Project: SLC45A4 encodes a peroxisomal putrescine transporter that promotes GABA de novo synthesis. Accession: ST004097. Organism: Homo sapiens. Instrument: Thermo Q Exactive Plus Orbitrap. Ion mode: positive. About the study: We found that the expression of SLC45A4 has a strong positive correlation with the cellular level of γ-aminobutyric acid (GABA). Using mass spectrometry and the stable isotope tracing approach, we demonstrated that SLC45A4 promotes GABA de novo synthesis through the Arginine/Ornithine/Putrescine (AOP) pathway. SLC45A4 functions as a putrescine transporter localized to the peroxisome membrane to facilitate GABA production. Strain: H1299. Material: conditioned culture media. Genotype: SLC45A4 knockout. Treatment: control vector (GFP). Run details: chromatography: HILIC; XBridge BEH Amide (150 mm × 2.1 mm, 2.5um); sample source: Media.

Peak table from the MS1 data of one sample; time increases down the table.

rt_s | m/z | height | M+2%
344 | 255.952 | 8.2e4 | -
344 | 176.009 | 7.3e4 | -
344 | 278.956 | 7.0e4 | -
344 | 243.918 | 6.4e4 | -
344 | 393.152 | 4.6e4 | -
344 | 300.964 | 4.4e4 | -
344 | 296.928 | 1.2e5 | -
344 | 302.101 | 6.4e4 | -
344 | 319.116 | 5.6e4 | -
344 | 593.846 | 5.2e4 | -
344 | 96.928 | 2.5e5 | -
344 | 122.965 | 5.9e4 | -
345 | 196.953 | 2.1e5 | -
345 | 289.141 | 1.4e5 | -
345 | 191.983 | 1.4e5 | -
345 | 314.898 | 8.6e4 | -
345 | 235.077 | 8.5e4 | -
345 | 231.100 | 2.8e5 | -
345 | 315.084 | 1.8e5 | -
345 | 261.074 | 1.8e5 | -
345 | 635.856 | 1.4e5 | -
345 | 214.926 | 1.2e5 | -
345 | 216.837 | 8.2e4 | -
345 | 278.955 | 7.4e4 | -
345 | 122.925 | 2.0e5 | -
345 | 312.902 | 1.9e5 | -
345 | 236.916 | 1.2e5 | -
345 | 234.082 | 9.6e4 | -
345 | 255.063 | 9.2e4 | -
345 | 257.090 | 9.1e4 | -
345 | 258.074 | 8.3e4 | -
345 | 349.126 | 7.3e4 | -
345 | 196.853 | 7.0e4 | -
345 | 409.272 | 6.3e4 | -
345 | 203.886 | 5.4e4 | -
345 | 497.236 | 4.5e4 | -
345 | 347.183 | 4.5e4 | -
346 | 138.920 | 9.4e4 | -
346 | 167.929 | 4.4e4 | -
346 | 165.931 | 2.6e5 | -
346 | 178.874 | 2.4e5 | -
346 | 202.969 | 7.7e4 | -
346 | 294.930 | 2.2e5 | -
346 | 291.084 | 1.8e5 | -
346 | 232.811 | 1.5e5 | -
346 | 151.197 | 1.3e5 | -
346 | 240.882 | 1.1e5 | -
346 | 162.900 | 1.1e5 | -
346 | 305.100 | 9.8e4 | -
346 | 301.116 | 7.0e4 | -
346 | 293.100 | 6.5e4 | -
346 | 216.868 | 5.6e4 | -
346 | 195.855 | 4.7e4 | -
347 | 204.227 | 2.2e5 | -
347 | 209.261 | 1.8e5 | -
347 | 365.157 | 1.7e5 | -
347 | 150.179 | 1.2e5 | -
347 | 409.184 | 9.9e4 | -
347 | 220.942 | 6.2e4 | -
347 | 453.210 | 6.2e4 | -
347 | 379.137 | 6.2e4 | -
347 | 353.079 | 1.9e5 | -
347 | 112.896 | 1.6e5 | -
347 | 217.047 | 1.5e5 | -
347 | 213.942 | 1.9e5 | -
347 | 202.926 | 1.3e5 | -
347 | 249.073 | 1.2e5 | -
347 | 610.932 | 4.8e4 | -
347 | 96.056 | 4.4e4 | -
348 | 192.028 | 4.6e4 | -
348 | 81.989 | 6.5e4 | -
348 | 457.272 | 4.8e4 | -
348 | 401.175 | 1.0e5 | -
349 | 129.139 | 1.8e5 | -
349 | 100.087 | 1.1e5 | -
349 | 278.956 | 7.3e4 | -
349 | 316.995 | 5.6e4 | -
349 | 244.035 | 6.3e4 | -
349 | 219.039 | 5.1e4 | -
349 | 126.991 | 7.8e4 | -
350 | 177.135 | 2.2e5 | -
350 | 112.113 | 1.0e5 | -
350 | 149.957 | 7.6e4 | -
350 | 221.007 | 9.7e4 | -
350 | 193.996 | 7.0e4 | -
350 | 263.146 | 5.5e4 | -
350 | 198.018 | 5.1e4 | -
350 | 207.237 | 4.7e4 | -
350 | 193.013 | 1.3e5 | -
351 | 247.058 | 1.5e5 | -
351 | 177.018 | 5.0e4 | -
351 | 242.029 | 7.1e4 | -
351 | 236.018 | 5.6e4 | -
351 | 470.910 | 5.2e4 | -
351 | 454.936 | 5.2e4 | -
351 | 414.943 | 5.0e4 | -
351 | 273.074 | 2.5e5 | -
351 | 196.023 | 1.3e5 | -
351 | 375.099 | 5.9e4 | -
352 | 591.073 | 7.1e4 | -
352 | 146.118 | 6.0e4 | -
352 | 117.030 | 5.9e4 | -
352 | 140.057 | 5.1e4 | -
352 | 75.101 | 5.0e4 | -
352 | 252.189 | 4.8e4 | -
352 | 203.032 | 9.7e4 | -
352 | 348.157 | 8.8e4 | -
352 | 73.029 | 5.1e4 | -
353 | 269.018 | 9.5e4 | -
353 | 276.037 | 5.8e4 | -
353 | 398.969 | 5.5e4 | -
353 | 86.061 | 5.5e4 | -
353 | 206.129 | 4.5e4 | -
353 | 252.171 | 1.4e5 | -
353 | 161.165 | 5.0e4 | -
353 | 345.231 | 5.0e4 | -
353 | 123.100 | 4.6e4 | -
353 | 147.169 | 1.5e5 | -
353 | 553.117 | 1.4e5 | -
353 | 575.099 | 8.9e4 | -
353 | 559.124 | 7.9e4 | -
353 | 332.982 | 7.6e4 | -
353 | 343.115 | 5.4e4 | -
353 | 183.113 | 4.8e4 | -
353 | 140.046 | 4.7e4 | -
354 | 240.028 | 2.4e5 | -
354 | 129.102 | 1.9e5 | -
354 | 307.187 | 1.1e5 | -
354 | 255.098 | 5.7e4 | -
354 | 174.113 | 5.4e4 | -
354 | 281.064 | 6.3e4 | -
354 | 261.131 | 1.0e5 | -
354 | 573.911 | 9.8e4 | -
354 | 310.222 | 6.9e4 | -
354 | 131.071 | 6.6e4 | -
354 | 152.071 | 6.6e4 | -
354 | 375.030 | 5.2e4 | -
354 | 312.165 | 4.8e4 | -
354 | 226.165 | 4.7e4 | -
354 | 283.144 | 2.6e5 | -
354 | 281.056 | 2.0e5 | -
354 | 221.140 | 1.7e5 | -
354 | 753.256 | 1.7e5 | -
354 | 270.155 | 1.6e5 | -
354 | 588.959 | 1.4e5 | -
354 | 127.087 | 9.2e4 | -
354 | 113.071 | 8.3e4 | -
354 | 313.154 | 7.3e4 | -
354 | 99.091 | 7.2e4 | -
354 | 555.110 | 5.3e4 | -
354 | 353.185 | 5.1e4 | -
355 | 265.177 | 2.5e5 | -
355 | 578.906 | 2.3e5 | -
355 | 462.117 | 2.3e5 | -
355 | 537.144 | 2.1e5 | -
355 | 737.286 | 2.1e5 | -
355 | 237.091 | 1.3e5 | -
355 | 715.304 | 1.1e5 | -
355 | 490.270 | 9.1e4 | -
355 | 595.933 | 8.5e4 | -
355 | 348.112 | 8.3e4 | -
355 | 376.988 | 6.8e4 | -
355 | 327.133 | 6.7e4 | -
355 | 143.056 | 6.7e4 | -
355 | 340.165 | 6.4e4 | -
355 | 256.133 | 6.4e4 | -
355 | 206.067 | 6.2e4 | -
355 | 270.148 | 6.0e4 | -
355 | 155.076 | 5.8e4 | -
355 | 474.291 | 5.7e4 | -
355 | 74.061 | 5.3e4 | -
355 | 273.031 | 5.3e4 | -
355 | 205.144 | 4.6e4 | -
355 | 197.122 | 4.6e4 | -
355 | 131.118 | 2.8e5 | -
355 | 535.120 | 2.5e5 | -
355 | 129.077 | 1.6e5 | -
355 | 392.171 | 1.2e5 | -
355 | 275.047 | 1.2e5 | -
355 | 284.164 | 1.1e5 | -
355 | 303.118 | 1.1e5 | -
355 | 338.048 | 1.1e5 | -
355 | 396.166 | 8.5e4 | -
355 | 775.240 | 7.7e4 | -
355 | 145.097 | 6.4e4 | -
355 | 96.056 | 6.1e4 | -
355 | 520.333 | 5.8e4 | -
355 | 192.123 | 5.7e4 | -
355 | 182.102 | 5.7e4 | -
355 | 562.344 | 5.6e4 | -
355 | 146.081 | 5.4e4 | -
355 | 249.575 | 5.3e4 | -
355 | 430.265 | 4.8e4 | -
355 | 198.098 | 1.2e5 | -
355 | 121.040 | 5.7e4 | -
355 | 230.140 | 5.5e4 | -
355 | 606.370 | 5.3e4 | -
355 | 359.056 | 5.0e4 | -
355 | 141.066 | 4.9e4 | -
356 | 160.181 | 6.7e4 | -
356 | 592.390 | 6.0e4 | -
356 | 538.119 | 5.6e4 | -
356 | 242.008 | 4.5e4 | -
356 | 350.149 | 7.9e4 | -
356 | 518.317 | 6.7e4 | -
356 | 194.154 | 5.3e4 | -
356 | 208.133 | 4.8e4 | -
356 | 124.024 | 4.7e4 | -
356 | 382.139 | 1.6e5 | -
356 | 146.981 | 6.8e4 | -
356 | 229.062 | 5.8e4 | -
356 | 158.013 | 5.6e4 | -
356 | 579.908 | 5.6e4 | -
356 | 185.165 | 4.7e4 | -
357 | 295.026 | 2.1e5 | -
357 | 224.128 | 1.6e5 | -
357 | 501.182 | 1.1e5 | -
357 | 258.065 | 9.8e4 | -
357 | 234.170 | 9.8e4 | -
357 | 521.170 | 9.1e4 | -
357 | 162.113 | 8.3e4 | -
357 | 416.249 | 8.1e4 | -
357 | 610.932 | 7.1e4 | -
357 | 459.102 | 7.1e4 | -
357 | 457.117 | 5.8e4 | -
357 | 318.264 | 5.6e4 | -
357 | 536.123 | 5.3e4 | -
357 | 107.071 | 5.3e4 | -
357 | 227.139 | 5.1e4 | -
357 | 282.191 | 4.9e4 | -
357 | 342.213 | 4.6e4 | -
357 | 86.061 | 4.4e4 | -
357 | 420.280 | 1.6e5 | -
357 | 294.206 | 4.8e4 | -
357 | 200.034 | 4.7e4 | -
357 | 253.175 | 4.5e4 | -
357 | 336.052 | 2.3e5 | -
357 | 446.143 | 2.1e5 | -
357 | 253.128 | 6.9e4 | -
357 | 259.072 | 6.4e4 | -
357 | 222.113 | 5.8e4 | -
357 | 117.066 | 4.6e4 | -
358 | 570.940 | 7.5e4 | -
358 | 337.074 | 7.1e4 | -
358 | 200.128 | 7.0e4 | -
358 | 100.051 | 7.6e4 | -
358 | 111.067 | 7.5e4 | -
358 | 176.005 | 6.0e4 | -
358 | 160.097 | 5.2e4 | -
358 | 237.144 | 4.8e4 | -
358 | 140.046 | 4.7e4 | -
358 | 230.079 | 2.4e5 | -
358 | 242.023 | 9.8e4 | -
358 | 339.060 | 9.7e4 | -
358 | 175.097 | 9.1e4 | -
358 | 183.051 | 6.5e4 | -
358 | 180.087 | 6.4e4 | -
358 | 221.078 | 6.1e4 | -
358 | 317.007 | 5.7e4 | -
358 | 460.276 | 5.6e4 | -
358 | 361.014 | 5.6e4 | -
358 | 194.998 | 5.5e4 | -
358 | 226.144 | 4.7e4 | -
358 | 182.081 | 4.6e4 | -
359 | 325.197 | 7.1e4 | -
359 | 260.044 | 6.7e4 | -
359 | 407.076 | 6.1e4 | -
359 | 169.127 | 5.4e4 | -
359 | 312.165 | 5.0e4 | -
359 | 297.217 | 4.9e4 | -
359 | 394.353 | 4.9e4 | -
359 | 218.023 | 4.8e4 | -
359 | 235.118 | 4.8e4 | -
359 | 650.396 | 4.7e4 | -
359 | 263.061 | 1.6e5 | -
359 | 209.102 | 1.3e5 | -
359 | 90.092 | 9.7e4 | -
359 | 161.081 | 4.8e4 | -
359 | 90.056 | 7.4e4 | -
359 | 158.067 | 6.5e4 | -
360 | 141.041 | 1.2e5 | -
360 | 202.144 | 5.4e4 | -
360 | 141.102 | 4.5e4 | -
360 | 144.041 | 2.5e5 | -
360 | 252.144 | 1.4e5 | -
360 | 116.107 | 8.6e4 | -
360 | 201.026 | 6.5e4 | -
360 | 130.061 | 6.4e4 | -
360 | 438.379 | 4.7e4 | -
360 | 170.137 | 4.7e4 | -
360 | 240.152 | 4.6e4 | -
360 | 320.065 | 1.7e5 | -
360 | 591.938 | 1.4e5 | -
360 | 574.912 | 8.6e4 | -
360 | 538.881 | 8.4e4 | -
360 | 298.186 | 7.7e4 | -
360 | 351.213 | 7.7e4 | -
360 | 550.913 | 6.1e4 | -
360 | 573.911 | 5.7e4 | -
360 | 378.964 | 5.0e4 | -
361 | 186.062 | 1.7e5 | -
361 | 573.936 | 9.1e4 | -
361 | 535.883 | 8.8e4 | -
361 | 157.170 | 7.4e4 | -
361 | 188.128 | 5.4e4 | -
361 | 391.102 | 5.2e4 | -
361 | 227.089 | 5.1e4 | -
361 | 174.113 | 4.8e4 | -
361 | 253.045 | 7.7e4 | -
361 | 548.364 | 4.6e4 | -
361 | 116.090 | 4.5e4 | -
361 | 257.100 | 2.1e5 | -
361 | 197.968 | 7.2e4 | -
361 | 193.108 | 6.1e4 | -
362 | 111.017 | 1.0e5 | -
362 | 178.023 | 7.5e4 | -
362 | 301.021 | 6.2e4 | -
362 | 220.044 | 6.1e4 | -
362 | 244.079 | 5.4e4 | -
362 | 239.127 | 1.4e5 | -
362 | 187.058 | 9.7e4 | -
362 | 180.049 | 9.7e4 | -
362 | 182.978 | 9.6e4 | -
362 | 422.988 | 6.1e4 | -
362 | 249.050 | 5.2e4 | -
363 | 205.033 | 1.1e5 | -
363 | 254.005 | 6.3e4 | -
363 | 163.907 | 4.7e4 | -
363 | 231.084 | 2.1e5 | -
363 | 304.285 | 4.9e4 | -
364 | 275.110 | 1.9e5 | -
364 | 319.137 | 1.3e5 | -
364 | 248.170 | 1.1e5 | -
364 | 363.163 | 7.1e4 | -
364 | 323.063 | 6.7e4 | -
364 | 389.034 | 5.6e4 | -
364 | 619.882 | 2.5e5 | -
364 | 206.028 | 1.4e5 | -
364 | 224.882 | 9.2e4 | -
364 | 227.187 | 6.9e4 | -
364 | 289.162 | 6.5e4 | -
364 | 323.929 | 6.3e4 | -
364 | 161.165 | 5.3e4 | -
364 | 286.943 | 4.7e4 | -
364 | 302.974 | 1.9e5 | -
364 | 215.978 | 1.8e5 | -
364 | 198.951 | 1.3e5 | -
364 | 402.883 | 1.1e5 | -
364 | 358.918 | 9.9e4 | -
364 | 526.883 | 8.9e4 | -
364 | 548.865 | 6.8e4 | -
364 | 162.076 | 5.6e4 | -
365 | 242.962 | 1.3e5 | -
365 | 340.882 | 1.2e5 | -
365 | 139.012 | 2.0e5 | -
365 | 524.904 | 1.4e5 | -
365 | 333.152 | 1.1e5 | -
365 | 98.072 | 8.0e4 | -
365 | 360.925 | 7.4e4 | -
365 | 262.113 | 7.2e4 | -
365 | 380.901 | 2.8e5 | -
365 | 337.967 | 2.4e5 | -
365 | 599.854 | 1.9e5 | -
365 | 241.116 | 1.8e5 | -
365 | 331.209 | 1.6e5 | -
365 | 233.100 | 1.6e5 | -
365 | 252.929 | 1.3e5 | -
365 | 216.129 | 1.2e5 | -
365 | 245.136 | 1.2e5 | -
365 | 274.936 | 1.2e5 | -
365 | 546.885 | 1.1e5 | -
365 | 212.936 | 1.1e5 | -
365 | 177.038 | 1.0e5 | -
365 | 313.235 | 9.8e4 | -
365 | 237.968 | 9.6e4 | -
365 | 377.215 | 7.1e4 | -
365 | 204.968 | 6.4e4 | -
366 | 365.073 | 2.1e5 | -
366 | 400.903 | 2.0e5 | -
366 | 242.100 | 1.7e5 | -
366 | 289.126 | 1.6e5 | -
366 | 172.058 | 1.4e5 | -
366 | 356.913 | 1.3e5 | -
366 | 236.933 | 1.2e5 | -
366 | 304.008 | 1.2e5 | -
366 | 284.948 | 1.2e5 | -
366 | 268.915 | 9.4e4 | -
366 | 323.003 | 8.9e4 | -
366 | 228.121 | 8.4e4 | -
366 | 295.935 | 7.7e4 | -
366 | 438.917 | 2.0e5 | -
366 | 544.907 | 1.6e5 | -
366 | 462.904 | 1.5e5 | -
366 | 628.887 | 1.5e5 | -
366 | 648.892 | 1.1e5 | -
366 | 377.178 | 1.0e5 | -
366 | 315.178 | 6.9e4 | -
366 | 218.108 | 2.7e5 | -
366 | 358.945 | 2.3e5 | -
366 | 156.042 | 2.1e5 | -
